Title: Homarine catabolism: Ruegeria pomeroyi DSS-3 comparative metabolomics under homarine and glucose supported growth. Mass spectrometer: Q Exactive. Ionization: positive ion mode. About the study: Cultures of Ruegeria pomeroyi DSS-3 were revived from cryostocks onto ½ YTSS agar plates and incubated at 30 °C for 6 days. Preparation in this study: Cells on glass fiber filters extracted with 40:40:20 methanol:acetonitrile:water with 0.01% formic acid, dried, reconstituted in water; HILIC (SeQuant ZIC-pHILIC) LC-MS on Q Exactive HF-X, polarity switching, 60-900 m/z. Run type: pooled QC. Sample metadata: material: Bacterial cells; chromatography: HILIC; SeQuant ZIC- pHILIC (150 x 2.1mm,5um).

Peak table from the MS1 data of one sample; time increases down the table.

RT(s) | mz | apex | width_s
1218 | 60.0582 | 2.2e5 | 11
1219 | 216.0949 | 1.8e4 | 51
1222 | 138.1052 | 2.0e4 | 6
1228 | 80.0501 | 1.0e5 | 107
1228 | 259.1476 | 1.8e4 | 35
1229 | 223.0965 | 1.1e5 | 546
1229 | 141.0004 | 1.0e5 | 112
1229 | 457.8786 | 2.1e4 | 77
1229 | 130.0977 | 1.9e4 | 46
1230 | 60.0582 | 2.2e5 | 12
1230 | 138.1053 | 3.7e4 | 8
1230 | 399.8909 | 2.2e4 | 118
1231 | 395.9195 | 2.1e4 | 11
1232 | 75.0560 | 1.3e5 | 9
1232 | 184.1303 | 1.0e5 | 27
1232 | 118.1229 | 3.8e4 | 436
1232 | 101.1078 | 2.4e4 | 134
1232 | 158.0925 | 1.7e4 | 29
1232 | 98.9952 | 1.6e4 | 38
1233 | 138.1053 | 5.0e4 | 4
1233 | 97.0653 | 1.7e4 | 17
1234 | 207.1093 | 8.7e4 | 28
1234 | 167.1036 | 4.2e4 | 28
1235 | 60.0674 | 4.0e4 | 84
1235 | 229.0912 | 3.0e4 | 27
1235 | 176.1160 | 1.9e4 | 30
1235 | 197.1011 | 1.9e4 | 25
1236 | 101.0714 | 1.2e5 | 4
1236 | 177.0547 | 1.2e5 | 788
1236 | 229.1172 | 2.6e4 | 22
1236 | 264.1008 | 1.9e4 | 27
1236 | 195.1224 | 1.6e4 | 34
1237 | 176.1223 | 8.4e4 | 31
1237 | 138.1053 | 4.5e4 | 6
1237 | 259.1475 | 1.7e4 | 45
1238 | 150.0267 | 3.5e4 | 379
1241 | 75.0560 | 1.4e5 | 15
1241 | 224.0998 | 2.0e4 | 41
1241 | 248.1233 | 1.9e4 | 25
1242 | 122.0847 | 3.1e4 | 27
